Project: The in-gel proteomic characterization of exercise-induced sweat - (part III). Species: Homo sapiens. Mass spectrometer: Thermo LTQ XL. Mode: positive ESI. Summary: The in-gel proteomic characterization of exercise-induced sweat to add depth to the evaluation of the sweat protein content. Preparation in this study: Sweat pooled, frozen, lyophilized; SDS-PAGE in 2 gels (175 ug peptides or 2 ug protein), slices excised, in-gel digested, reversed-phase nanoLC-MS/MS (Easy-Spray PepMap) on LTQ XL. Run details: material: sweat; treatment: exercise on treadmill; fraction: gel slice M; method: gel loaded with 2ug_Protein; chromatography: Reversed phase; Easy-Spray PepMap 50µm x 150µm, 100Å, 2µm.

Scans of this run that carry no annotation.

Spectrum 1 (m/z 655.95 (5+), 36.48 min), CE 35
Tall [> 33 %]: 758.47	762.79	637.26	646.59	638.24	645.29	754.27	921.59	694.67	1034.69	1163.69. Medium [8–33 %]: 728.73	633.59	703.37	763.62	570.74	601.06	1035.66	597.28	639.33	1164.63	642.19.

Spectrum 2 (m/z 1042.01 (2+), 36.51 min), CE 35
Tall [> 33 %]: 997.82	988.99	878.56	1120.67	991.67. Medium [8–33 %]: 962.33	1205.61	905.32	1548.91	896.35	1420.70	1025.29	1808.99	1121.70	1696.06	963.48	1092.53	989.66	953.52	992.65	839.86	848.52.

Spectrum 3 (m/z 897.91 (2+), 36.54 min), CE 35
Tall [> 33 %]: 831.10	777.54	798.51. Medium [8–33 %]: 1000.53	880.28	690.47	869.57	669.42	1018.54	447.42	1330.59	1003.68	633.39	1246.08	799.54	1087.54	774.31. Short [≤ 8 %]: 1348.49	879.43	1105.57	870.63	872.65.

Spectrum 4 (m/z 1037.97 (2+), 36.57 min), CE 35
Tall [> 33 %]: 944.62	1020.40	1132.67. Medium [8–33 %]: 945.57	943.44	569.42	1113.52	826.73	1012.33	1245.59	1417.83	682.47	470.37	1131.67	925.55	1019.59	1418.82	1133.70	1096.51	664.45	1114.56	1246.68.

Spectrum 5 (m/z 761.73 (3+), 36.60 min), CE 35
Tall [> 33 %]: 1069.29	750.20	961.62	1060.39. Medium [8–33 %]: 653.14	605.60	743.77	1003.76	744.56	596.65	644.37	588.14	740.27	639.72	1013.08	1061.23	1074.69	1012.47	1051.35	710.94	1052.31	825.40.

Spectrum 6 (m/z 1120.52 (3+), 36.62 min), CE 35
Tall [> 33 %]: 1099.75	1144.74	1145.71	1102.81. Medium [8–33 %]: 1307.81	1542.99	1395.54	1090.71	1027.31	1493.59	1308.76	1352.17	1436.88	1386.43	1103.88	1543.72	658.60	1593.94	1523.65	1146.95	1100.68	1524.99.

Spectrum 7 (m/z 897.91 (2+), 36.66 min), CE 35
Tall [> 33 %]: 831.12	777.55	798.51. Medium [8–33 %]: 1000.46	690.44	880.26	869.62	669.42	447.30	1246.03	1018.53	879.40	633.53	799.50. Short [≤ 8 %]: 1348.53	1087.47	1330.83	872.62	1003.88	870.67	887.43	1105.56.

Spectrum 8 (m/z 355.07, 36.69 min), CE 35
Tall [> 33 %]: 267.02. Medium [8–33 %]: 285.11. Short [≤ 8 %]: 337.06	339.15.

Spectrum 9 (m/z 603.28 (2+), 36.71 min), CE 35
Tall [> 33 %]: 914.54. Medium [8–33 %]: 594.49	216.14	292.06	264.12. Short [≤ 8 %]: 457.82	585.50	388.35.

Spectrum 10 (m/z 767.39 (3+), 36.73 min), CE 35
Tall [> 33 %]: 1077.48	1068.99	749.35	1078.13. Medium [8–33 %]: 977.63	755.93	750.38	653.49	746.41	755.13	1059.95	596.72	606.02	978.70	1068.05	738.01	605.34	1020.80	834.40. Short [≤ 8 %]: 707.83	711.23	735.55.

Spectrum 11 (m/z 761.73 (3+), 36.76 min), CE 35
Tall [> 33 %]: 750.19	1069.59	961.68	1068.98	1060.35	744.41. Medium [8–33 %]: 653.18	743.37	1003.91	1012.78	605.29	596.59	741.25	1074.69	662.14	1051.51	587.54	710.73	745.33	606.02	956.31	719.39.

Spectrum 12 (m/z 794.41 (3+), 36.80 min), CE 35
Tall [> 33 %]: 1040.12	693.91	731.63. Medium [8–33 %]: 1040.78	670.56	687.99	1096.69	1031.15	1070.68	1031.75	1042.32. Short [≤ 8 %]: 734.60	725.67	1339.80	914.33	878.21	1097.34	661.70	776.57	740.48	535.90	1011.34.

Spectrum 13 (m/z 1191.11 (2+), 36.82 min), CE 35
Tall [> 33 %]: 1159.50	1339.83. Medium [8–33 %]: 1040.43	1340.84	1070.67	1150.53	740.53. Short [≤ 8 %]: 1097.00	612.37	1538.92	1467.93	1009.65	967.36.

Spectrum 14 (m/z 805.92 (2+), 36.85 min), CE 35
Tall [> 33 %]: 1038.63	1198.69	1254.68	357.30. Medium [8–33 %]: 599.96	1123.47	1236.60	470.36	1141.54	1024.36	1198.08	788.22	787.16. Short [≤ 8 %]: 367.18	395.18	953.53	573.41	555.33	1181.48	684.89	464.33	1368.92.

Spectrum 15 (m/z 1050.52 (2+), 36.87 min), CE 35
Tall [> 33 %]: 893.55	1207.61	875.58. Medium [8–33 %]: 1189.59	1033.29	1032.50	1190.61	876.58	1694.90	978.02	1075.81	988.70. Short [≤ 8 %]: 894.73	935.75	1193.52	1004.83	1007.54	907.53	1006.64	1208.71	1028.62	848.06.

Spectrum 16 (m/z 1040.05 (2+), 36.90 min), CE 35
Tall [> 33 %]: 1339.85	1340.88	740.51. Medium [8–33 %]: 967.10	1009.67	967.71	1070.70	612.40	1321.80	1022.48	1538.95	1193.68	741.57. Short [≤ 8 %]: 1010.62	1467.95	995.69	958.66	594.35	1540.00	1348.74	908.57	541.35.

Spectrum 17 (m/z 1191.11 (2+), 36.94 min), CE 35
Tall [> 33 %]: 1159.50	1339.85. Medium [8–33 %]: 1040.45	1340.87	1070.71	740.56. Short [≤ 8 %]: 612.38	1150.76	1538.94	1096.96	1467.92	1009.69	1031.36.

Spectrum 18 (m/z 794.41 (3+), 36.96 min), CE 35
Tall [> 33 %]: 1040.31	693.86	731.63. Medium [8–33 %]: 1096.89	670.53	1031.42	688.02	1070.68. Short [≤ 8 %]: 1042.36	725.79	878.19	734.59	914.35	933.64	896.04	971.37	1339.89	535.85.

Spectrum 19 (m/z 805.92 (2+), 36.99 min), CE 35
Tall [> 33 %]: 1198.69	1038.62	1254.63	357.20. Medium [8–33 %]: 599.99	1123.46	1236.65	470.42	1024.35	788.21	1141.68. Short [≤ 8 %]: 555.31	395.34	787.33	573.27	367.37	1368.75	953.56	569.53	1181.81	385.25.

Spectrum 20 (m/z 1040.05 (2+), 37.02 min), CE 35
Tall [> 33 %]: 1339.88	1340.83	740.49	967.34. Medium [8–33 %]: 995.53	1009.64	1022.45	1070.62	1193.54	612.39	996.66	1538.90	1010.61	1021.47	958.49	594.38	741.63	1321.82. Short [≤ 8 %]: 1322.79	1468.91	991.61	844.65.

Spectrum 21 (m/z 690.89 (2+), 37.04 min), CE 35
Tall [> 33 %]: 673.65	1073.74	605.43	960.63	776.52	1186.81	831.66	718.51	672.83	308.20	550.47	504.44	663.49. Medium [8–33 %]: 877.67	672.02	681.96	1105.68	664.49	681.13	662.28	655.54	421.31.

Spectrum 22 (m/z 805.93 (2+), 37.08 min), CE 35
Tall [> 33 %]: 1038.60	1198.74	1254.64	357.32. Medium [8–33 %]: 1123.35	599.95	1236.44	470.34	1141.63	1024.47	788.33. Short [≤ 8 %]: 367.26	555.34	787.41	573.30	395.26	953.40	545.26	684.93	1368.91	412.35	569.44.

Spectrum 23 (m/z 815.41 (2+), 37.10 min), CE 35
Tall [> 33 %]: 1217.68	1038.68	1273.56. Medium [8–33 %]: 357.28	1255.58	470.48	609.43	1142.57	1160.64	367.23. Short [≤ 8 %]: 1387.77	395.14	592.24	700.47	1043.63	797.40	1217.04	413.25.

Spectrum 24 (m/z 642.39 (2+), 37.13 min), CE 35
Tall [> 33 %]: 601.58	771.58	842.62	502.44	700.60	624.26	542.46	533.43	782.54	584.36	683.51	955.76	1109.49. Medium [8–33 %]: 513.24	996.53	632.72	665.45	623.38	1083.82	764.49	566.36	495.37.

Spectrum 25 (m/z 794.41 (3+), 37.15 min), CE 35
Tall [> 33 %]: 1040.34	693.94	731.58. Medium [8–33 %]: 1031.36	1096.96	670.53	687.97	776.46	1070.65	765.84	734.74. Short [≤ 8 %]: 1042.38	914.32	896.05	656.48	725.57	777.45	877.94	535.92	988.40	1340.05	775.52.

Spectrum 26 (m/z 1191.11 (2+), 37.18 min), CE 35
Tall [> 33 %]: 1159.52	1339.75. Medium [8–33 %]: 1340.76	1040.11	1070.71	1040.76	740.48	1538.99. Short [≤ 8 %]: 1467.96	1096.76	1150.28	1158.81	612.48	1009.78	967.11.

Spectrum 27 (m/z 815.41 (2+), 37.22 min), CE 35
Tall [> 33 %]: 1217.67	1038.66	1273.58. Medium [8–33 %]: 357.39	470.39	1255.56	1142.64	609.43	1160.62	1387.83	367.17. Short [≤ 8 %]: 592.28	700.72	797.41	1043.41	413.14	395.36	700.08.

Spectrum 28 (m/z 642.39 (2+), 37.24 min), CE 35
Tall [> 33 %]: 771.67	601.45	502.38	842.66	700.56	533.56	542.42	624.21	632.65	782.60	955.70	584.45	683.47	1109.56. Medium [8–33 %]: 513.52	288.32	996.63	623.43	1083.76	566.47	764.43	618.55.

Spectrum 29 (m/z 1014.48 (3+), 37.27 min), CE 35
Tall [> 33 %]: 948.07. Short [≤ 8 %]: 1421.69.

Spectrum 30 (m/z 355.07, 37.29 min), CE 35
Tall [> 33 %]: 267.06. Medium [8–33 %]: 284.93. Short [≤ 8 %]: 337.08	339.10.

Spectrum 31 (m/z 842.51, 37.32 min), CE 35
Tall [> 33 %]: 387.36	824.63	825.61. Medium [8–33 %]: 823.71	456.17	555.26	813.76	807.71	438.27	798.60	821.12	569.27	797.54	485.26	510.28	815.88	833.63	760.35	452.09	339.10. Short [≤ 8 %]: 828.52	713.75.

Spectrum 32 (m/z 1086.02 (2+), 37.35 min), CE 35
Tall [> 33 %]: 964.52	1207.54. Medium [8–33 %]: 1189.60	1190.64	1694.80. Short [≤ 8 %]: 1048.65	1068.76	946.49	1068.08	1278.67	893.43.

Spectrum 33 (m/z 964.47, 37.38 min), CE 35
Tall [> 33 %]: 946.64	670.40	947.66	889.51	802.53	871.40	785.56	389.27	872.55	945.85. Medium [8–33 %]: 688.47	488.29	784.48	854.40	571.18	929.55	575.45	928.47	669.64	767.57	757.37	557.33.

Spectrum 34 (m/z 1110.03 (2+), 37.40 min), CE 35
Tall [> 33 %]: 811.78	1551.80	1092.87	1088.41	1438.71. Medium [8–33 %]: 1078.76	1552.92	1087.52	1091.84	1714.83	990.37	668.49	1715.87	1986.00	1257.70	1275.65	1174.60	629.60	1439.79	1986.90	1079.82	1523.65.

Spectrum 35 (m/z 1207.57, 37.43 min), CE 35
Tall [> 33 %]: 1189.66	1190.66. Medium [8–33 %]: 1188.89	1172.62. Short [≤ 8 %]: 915.67	1176.47	1093.94	1181.28	894.71	1042.77	1075.39	1171.77	1121.93	1004.72	1162.94	1153.19	1120.49.

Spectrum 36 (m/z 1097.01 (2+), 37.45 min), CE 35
Tall [> 33 %]: 986.57	1229.69. Medium [8–33 %]: 1079.45	1078.37	964.64	1189.78	1339.84	987.70	1061.52	1190.75	1075.80	1207.42	1059.81	1075.00	1080.25	1230.73	853.70	1082.28	1015.80	1208.35	499.46	1024.27.

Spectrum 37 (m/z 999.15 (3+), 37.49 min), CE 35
Tall [> 33 %]: 932.70. Short [≤ 8 %]: 1398.54.

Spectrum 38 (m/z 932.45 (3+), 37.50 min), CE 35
Tall [> 33 %]: 853.44	1237.00	1116.43	1136.36	1257.94	1350.13	1058.53	852.60	915.73	1180.45	972.82	1078.20	1257.18	1200.48	865.24	972.12	1022.31	1115.60	1078.86	875.41	921.30	1135.64.

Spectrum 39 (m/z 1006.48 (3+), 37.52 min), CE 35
Tall [> 33 %]: 940.25. Medium [8–33 %]: 934.37. Short [≤ 8 %]: 1410.05	866.34	1409.34.

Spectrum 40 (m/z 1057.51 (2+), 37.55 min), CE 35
Tall [> 33 %]: 1207.68	907.46. Medium [8–33 %]: 1189.59	1039.99	1190.62	1695.02	889.44. Short [≤ 8 %]: 939.05	1004.52	890.53	1040.85	1025.09	1039.21.

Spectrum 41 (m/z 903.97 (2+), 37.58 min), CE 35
Tall [> 33 %]: 1111.63	1118.02	1041.79	1236.71	1074.86	886.59	1123.65	1112.45	1172.21	1117.10. Medium [8–33 %]: 836.56	1105.76	1074.20	1171.39	1075.83	885.52	790.66	887.35	1106.54	1012.79	553.29	1105.13.

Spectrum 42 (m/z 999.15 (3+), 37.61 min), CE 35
Tall [> 33 %]: 932.80. Medium [8–33 %]: 1398.54.

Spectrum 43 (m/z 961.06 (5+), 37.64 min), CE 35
Tall [> 33 %]: 1204.18. Medium [8–33 %]: 903.61	1148.68. Short [≤ 8 %]: 1144.22	1237.22	903.00	1303.95.

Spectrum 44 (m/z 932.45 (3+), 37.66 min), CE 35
Tall [> 33 %]: 853.42	1115.94	1257.67	915.68	914.77	1350.00	920.91	865.19	1078.62	1237.61	972.26	1136.23	641.19	858.94	1021.59	1135.58. Medium [8–33 %]: 1078.01	1116.79	1058.09	875.18	852.64	966.54.

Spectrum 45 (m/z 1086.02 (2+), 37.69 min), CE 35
Tall [> 33 %]: 1027.42	1068.79	970.92	1067.84. Medium [8–33 %]: 1207.53	1018.56	1019.34	1028.28	943.38	964.60	781.57	1055.86	1064.79	1063.88	910.55	1059.49	1151.81	1036.90	961.95	1036.10	1013.11	971.65.

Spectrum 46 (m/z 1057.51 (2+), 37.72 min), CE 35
Tall [> 33 %]: 1207.67	907.50	1039.55. Medium [8–33 %]: 1040.57	1036.17	1694.92	1189.71	889.63	1025.05	1027.04	1190.64	1207.02	1020.92	991.75	993.48	1089.61	939.07	926.57	908.61	1029.38. Short [≤ 8 %]: 1007.46	1003.48.

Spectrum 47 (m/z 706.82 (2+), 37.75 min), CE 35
Tall [> 33 %]: 1164.62	1001.63	815.48	582.90. Medium [8–33 %]: 553.37	390.23	249.11	221.08	689.30	598.32	860.35	1023.50	412.28. Short [≤ 8 %]: 700.49	842.39	367.15	1005.48	683.46	570.33	350.12	684.48	1146.73.

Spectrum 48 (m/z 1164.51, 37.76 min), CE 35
Tall [> 33 %]: 700.46. Medium [8–33 %]: 1147.68	1146.85	1120.73	683.42. Short [≤ 8 %]: 815.50	1129.74	682.42	656.51.

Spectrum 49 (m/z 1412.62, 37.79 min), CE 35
Tall [> 33 %]: 700.43	1368.71	1395.74	1394.81. Medium [8–33 %]: 683.44	1350.68. Short [≤ 8 %]: 1351.70	1394.06	1377.61	656.49.

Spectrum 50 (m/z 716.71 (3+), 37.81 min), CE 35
Tall [> 33 %]: 959.56	677.97	1016.40	640.17	960.18. Medium [8–33 %]: 695.92	700.48	838.03	735.51	695.23	671.99	699.34. Short [≤ 8 %]: 895.21	838.79	698.32	705.05	686.70	668.69	662.71.

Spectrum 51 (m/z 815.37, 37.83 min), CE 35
Tall [> 33 %]: 700.49. Medium [8–33 %]: 798.51	797.69. Short [≤ 8 %]: 683.46	771.58.

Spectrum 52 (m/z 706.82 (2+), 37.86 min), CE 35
Tall [> 33 %]: 1164.62	1001.59	815.48	582.88. Medium [8–33 %]: 553.34	390.28	221.14	249.01	689.25	412.18	598.27	860.38	1023.41. Short [≤ 8 %]: 842.34	367.22	700.46	1005.40	350.14	683.47	570.34	289.17	574.07.

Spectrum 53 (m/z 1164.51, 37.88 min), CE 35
Tall [> 33 %]: 700.43	1147.65. Medium [8–33 %]: 1146.75	1120.71	683.55. Short [≤ 8 %]: 1129.61	815.47	1102.61.

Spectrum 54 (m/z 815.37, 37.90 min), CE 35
Tall [> 33 %]: 700.40. Medium [8–33 %]: 798.54	797.63. Short [≤ 8 %]: 683.56	771.53.

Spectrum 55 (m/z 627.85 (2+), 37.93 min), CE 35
Tall [> 33 %]: 1107.72	1008.56	880.60	375.45	862.43	944.65	730.51	618.94. Medium [8–33 %]: 247.22	463.88	488.43	767.48	601.42	843.62	545.53	749.40	507.29	311.13	879.95	283.18	654.34	554.41.

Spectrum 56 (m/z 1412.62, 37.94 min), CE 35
Tall [> 33 %]: 700.53	1368.80	1395.83	1394.72. Medium [8–33 %]: 683.52	1368.16. Short [≤ 8 %]: 1350.96	1351.83	1377.63	1164.71	682.43	553.48	815.41	656.55.

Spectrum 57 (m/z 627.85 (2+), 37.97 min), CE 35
Tall [> 33 %]: 1008.58	1107.71	880.45	375.32	862.44	944.58	730.53	618.93. Medium [8–33 %]: 247.13	767.47	488.34	463.84	601.43	749.42	545.43	507.13	843.60	311.04	283.18	412.18	554.45	1089.70.

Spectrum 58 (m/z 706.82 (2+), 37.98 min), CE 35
Tall [> 33 %]: 1164.67	1001.52	815.43	582.89	553.31. Medium [8–33 %]: 390.24	249.01	221.17	412.18	689.28	598.32	1023.41	860.43	842.44	675.83. Short [≤ 8 %]: 700.45	570.27	367.24	1005.43	683.53	350.16	573.97.

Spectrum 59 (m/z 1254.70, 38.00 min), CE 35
Tall [> 33 %]: 1107.78. Medium [8–33 %]: 1089.66	862.48	749.60	880.44	767.48. Short [≤ 8 %]: 1008.44	699.36	1236.83	636.42.

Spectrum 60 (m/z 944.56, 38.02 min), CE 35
Tall [> 33 %]: 797.59. Medium [8–33 %]: 779.62	570.35	552.27	457.26	698.43	926.67	923.40. Short [≤ 8 %]: 439.17	375.35	542.34.
